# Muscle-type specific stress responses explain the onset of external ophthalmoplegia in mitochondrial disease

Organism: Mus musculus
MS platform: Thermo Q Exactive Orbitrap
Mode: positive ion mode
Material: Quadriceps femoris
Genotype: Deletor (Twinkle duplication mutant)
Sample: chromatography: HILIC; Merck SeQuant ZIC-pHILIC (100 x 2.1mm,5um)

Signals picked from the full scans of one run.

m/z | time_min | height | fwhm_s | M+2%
339.031 | 5.98 | 6.2e5 | 10 | -
178.072 | 5.98 | 4.9e5 | 9 | -
193.144 | 5.98 | 3.9e5 | 139 | -
204.138 | 5.98 | 3.5e5 | 8 | -
222.036 | 5.98 | 3.3e5 | 16 | -
327.008 | 5.98 | 2.6e5 | 7 | -
244.112 | 5.98 | 2.4e5 | 9 | -
364.137 | 5.98 | 2.4e5 | 8 | -
116.107 | 5.98 | 2.3e5 | 38 | -
67.029 | 5.98 | 2.1e5 | 22 | -
198.185 | 5.98 | 2.1e5 | 23 | -
219.098 | 5.98 | 1.3e5 | 12 | -
187.108 | 6.00 | 2.4e6 | 9 | -
200.055 | 6.00 | 1.5e6 | 12 | -
317.048 | 6.00 | 8.8e5 | 9 | -
166.087 | 6.00 | 7.7e5 | 5 | -
160.025 | 6.00 | 6.8e5 | 14 | -
286.974 | 6.00 | 6.3e5 | 16 | -
206.103 | 6.00 | 5.6e5 | 12 | -
244.006 | 6.00 | 5.5e5 | 8 | -
265.987 | 6.00 | 4.2e5 | 8 | -
220.950 | 6.00 | 3.1e5 | 16 | -
384.296 | 6.00 | 2.3e5 | 15 | -
183.102 | 6.00 | 1.8e5 | 13 | -
60.081 | 6.00 | 1.7e5 | 10 | -
114.092 | 6.00 | 1.6e5 | 16 | -
274.081 | 6.00 | 1.5e5 | 8 | -
196.984 | 6.02 | 1.5e6 | 14 | -
218.966 | 6.02 | 1.1e6 | 16 | -
85.028 | 6.02 | 8.3e5 | 9 | -
58.065 | 6.02 | 8.3e5 | 15 | -
112.051 | 6.02 | 8.0e5 | 7 | -
311.040 | 6.02 | 6.9e5 | 15 | -
197.078 | 6.02 | 4.4e5 | 12 | -
195.123 | 6.02 | 4.2e5 | 19 | -
163.133 | 6.02 | 2.8e5 | 14 | -
145.099 | 6.02 | 2.7e5 | 16 | -
159.113 | 6.02 | 2.4e5 | 13 | -
182.007 | 6.02 | 2.4e5 | 15 | -
162.014 | 6.02 | 2.2e5 | 9 | -
124.087 | 6.02 | 1.9e5 | 22 | -
207.131 | 6.02 | 1.5e5 | 10 | -
239.050 | 6.04 | 3.2e5 | 20 | -
243.010 | 6.04 | 1.7e5 | 13 | -
215.126 | 6.06 | 2.6e5 | 14 | -
280.966 | 6.06 | 2.0e5 | 9 | -
229.145 | 6.08 | 2.9e5 | 9 | -
268.141 | 6.14 | 7.3e5 | 13 | -
101.071 | 6.16 | 1.7e5 | 12 | -
290.885 | 6.16 | 1.4e5 | 9 | -
331.209 | 6.18 | 4.4e5 | 14 | -
166.084 | 6.18 | 2.1e5 | 8 | -
78.066 | 6.18 | 2.1e5 | 17 | -
132.109 | 6.20 | 4.7e5 | 7 | -
251.137 | 6.20 | 2.6e5 | 10 | -
216.059 | 6.22 | 2.4e6 | 16 | -
205.121 | 6.22 | 8.1e5 | 20 | -
282.030 | 6.22 | 6.0e5 | 16 | -
322.023 | 6.22 | 3.3e5 | 10 | -
217.105 | 6.22 | 3.1e5 | 8 | -
250.080 | 6.22 | 2.6e5 | 15 | -
62.037 | 6.23 | 2.5e6 | 17 | -
61.053 | 6.23 | 1.0e6 | 9 | -
83.022 | 6.23 | 9.6e5 | 13 | -
156.138 | 6.23 | 6.9e5 | 26 | -
273.167 | 6.23 | 5.9e5 | 17 | -
61.029 | 6.23 | 5.7e5 | 5 | -
61.002 | 6.23 | 2.4e5 | 17 | -
329.143 | 6.25 | 6.6e5 | 8 | -
173.129 | 6.25 | 3.2e5 | 13 | -
174.014 | 6.27 | 6.2e5 | 17 | -
403.068 | 6.27 | 5.1e5 | 20 | -
219.098 | 6.27 | 3.2e5 | 13 | -
203.074 | 6.27 | 2.4e5 | 14 | -
298.004 | 6.27 | 2.0e5 | 12 | -
490.198 | 6.27 | 1.6e5 | 8 | -
103.063 | 6.27 | 1.3e5 | 13 | -
85.028 | 6.29 | 1.2e6 | 8 | -
122.069 | 6.29 | 4.5e5 | 17 | -
327.090 | 6.29 | 2.6e5 | 10 | -
132.063 | 6.29 | 1.9e5 | 13 | -
279.978 | 6.29 | 1.8e5 | 6 | -
381.086 | 6.31 | 1.3e6 | 20 | -
132.097 | 6.31 | 9.1e5 | 13 | -
132.098 | 6.31 | 7.9e5 | 6 | -
192.040 | 6.31 | 2.9e5 | 15 | -
211.970 | 6.31 | 2.9e5 | 14 | -
133.108 | 6.31 | 2.6e5 | 10 | -
67.029 | 6.31 | 2.0e5 | 7 | -
232.033 | 6.33 | 6.8e5 | 17 | -
132.108 | 6.33 | 6.4e5 | 12 | -
133.099 | 6.33 | 5.0e5 | 14 | -
241.079 | 6.33 | 2.4e5 | 14 | -
195.996 | 6.37 | 7.0e5 | 16 | -
130.050 | 6.37 | 3.5e5 | 10 | -
407.239 | 6.39 | 2.0e6 | 14 | -
204.099 | 6.39 | 4.9e5 | 6 | -
56.013 | 6.39 | 1.7e5 | 37 | -
120.102 | 6.43 | 3.8e5 | 22 | -
204.089 | 6.43 | 3.7e5 | 7 | -
204.043 | 6.45 | 2.7e6 | 8 | -
204.108 | 6.45 | 2.5e6 | 17 | -
207.130 | 6.45 | 1.3e6 | 17 | -
145.050 | 6.45 | 1.1e6 | 5 | -
204.355 | 6.45 | 6.6e5 | 7 | -
138.066 | 6.45 | 4.2e5 | 61 | -
408.242 | 6.45 | 4.0e5 | 12 | -
184.064 | 6.45 | 3.3e5 | 14 | -
100.112 | 6.47 | 8.3e5 | 9 | -
145.050 | 6.51 | 1.3e6 | 15 | -
266.097 | 6.51 | 5.7e5 | 15 | -
102.091 | 6.53 | 1.1e6 | 14 | -
203.891 | 6.53 | 7.7e5 | 13 | -
60.080 | 6.53 | 3.9e5 | 16 | -
58.064 | 6.54 | 1.1e6 | 15 | -
242.079 | 6.54 | 8.8e5 | 17 | -
203.814 | 6.54 | 7.6e5 | 12 | -
204.436 | 6.54 | 7.1e5 | 22 | -
59.072 | 6.54 | 5.9e5 | 19 | -
147.003 | 6.54 | 4.6e5 | 17 | -
59.073 | 6.56 | 2.3e6 | 20 | -
184.920 | 6.56 | 1.6e6 | 29 | -
250.892 | 6.56 | 8.0e5 | 21 | -
195.123 | 6.56 | 4.5e5 | 45 | -
60.081 | 6.58 | 9.2e5 | 16 | -
204.358 | 6.58 | 6.9e5 | 14 | -
204.433 | 6.60 | 6.6e5 | 8 | -
144.138 | 6.62 | 1.0e6 | 20 | -
203.811 | 6.62 | 7.3e5 | 14 | -
234.918 | 6.62 | 6.6e5 | 23 | -
328.160 | 6.62 | 5.4e5 | 12 | -
136.022 | 6.62 | 4.5e5 | 114 | -
85.026 | 6.62 | 3.9e5 | 21 | -
86.032 | 6.62 | 3.5e5 | 15 | -
84.064 | 6.62 | 3.1e5 | 21 | -
203.888 | 6.64 | 4.2e5 | 10 | -
266.866 | 6.66 | 4.9e5 | 28 | -
146.926 | 6.68 | 7.7e5 | 28 | -
204.159 | 6.68 | 6.4e5 | 7 | -
199.069 | 6.68 | 2.3e5 | 8 | -
136.097 | 6.74 | 4.8e5 | 17 | -
321.154 | 6.74 | 4.1e5 | 17 | -
145.061 | 6.74 | 2.8e5 | 9 | -
84.045 | 6.74 | 2.8e5 | 12 | -
228.910 | 6.74 | 2.2e5 | 20 | -
186.113 | 6.76 | 4.9e5 | 16 | -
72.081 | 6.76 | 4.3e5 | 21 | -
230.152 | 6.76 | 3.9e5 | 34 | -
211.069 | 6.76 | 3.1e5 | 9 | -
337.127 | 6.76 | 2.5e5 | 12 | -
118.081 | 6.78 | 2.0e6 | 9 | -
119.083 | 6.78 | 1.1e6 | 6 | -
251.185 | 6.78 | 7.1e5 | 103 | -
84.081 | 6.78 | 3.7e5 | 36 | -
321.202 | 6.78 | 3.7e5 | 9 | -
160.043 | 6.78 | 2.4e5 | 13 | -
189.087 | 6.80 | 1.1e6 | 14 | -
118.080 | 6.80 | 9.3e5 | 6 | -
69.070 | 6.80 | 3.6e5 | 15 | -
248.124 | 6.80 | 2.9e5 | 12 | -
162.076 | 6.80 | 2.7e5 | 19 | -
282.030 | 6.80 | 1.9e5 | 12 | -
150.090 | 6.82 | 2.2e6 | 16 | -
176.066 | 6.82 | 6.4e5 | 13 | -
202.119 | 6.82 | 5.8e5 | 16 | -
192.025 | 6.82 | 5.3e5 | 9 | -
130.050 | 6.82 | 4.7e5 | 16 | -
370.234 | 6.82 | 3.2e5 | 12 | -
118.224 | 6.82 | 1.9e5 | 12 | -
306.858 | 6.82 | 1.9e5 | 8 | -
118.052 | 6.83 | 9.9e5 | 17 | -
138.066 | 6.83 | 3.6e5 | 27 | -
132.062 | 6.83 | 2.5e5 | 14 | -
262.007 | 6.83 | 1.9e5 | 9 | -
222.020 | 6.85 | 5.6e5 | 14 | -
229.167 | 6.85 | 4.3e5 | 9 | -
248.006 | 6.85 | 2.9e5 | 14 | -
298.004 | 6.85 | 2.5e5 | 14 | -
343.190 | 6.85 | 2.3e5 | 14 | -
106.050 | 6.85 | 2.2e5 | 8 | -
192.040 | 6.85 | 2.0e5 | 9 | -
141.084 | 6.87 | 2.6e6 | 6 | -
184.064 | 6.87 | 2.2e6 | 14 | -
235.165 | 6.87 | 1.1e6 | 13 | -
232.032 | 6.87 | 1.1e6 | 15 | -
180.061 | 6.87 | 6.7e5 | 13 | -
148.060 | 6.87 | 6.2e5 | 14 | -
257.147 | 6.87 | 5.7e5 | 8 | -
150.591 | 6.87 | 5.5e5 | 9 | -
141.586 | 6.87 | 5.5e5 | 6 | -
196.035 | 6.87 | 5.0e5 | 12 | -
144.982 | 6.87 | 3.2e5 | 20 | -
173.129 | 6.87 | 3.0e5 | 12 | -
175.002 | 6.87 | 1.3e5 | 9 | -
59.073 | 6.89 | 2.3e6 | 10 | -
112.051 | 6.89 | 5.4e5 | 10 | -
315.158 | 6.89 | 3.9e5 | 12 | -
207.998 | 6.89 | 2.9e5 | 15 | -
133.099 | 6.89 | 2.9e5 | 21 | -
222.149 | 6.89 | 2.2e5 | 15 | -
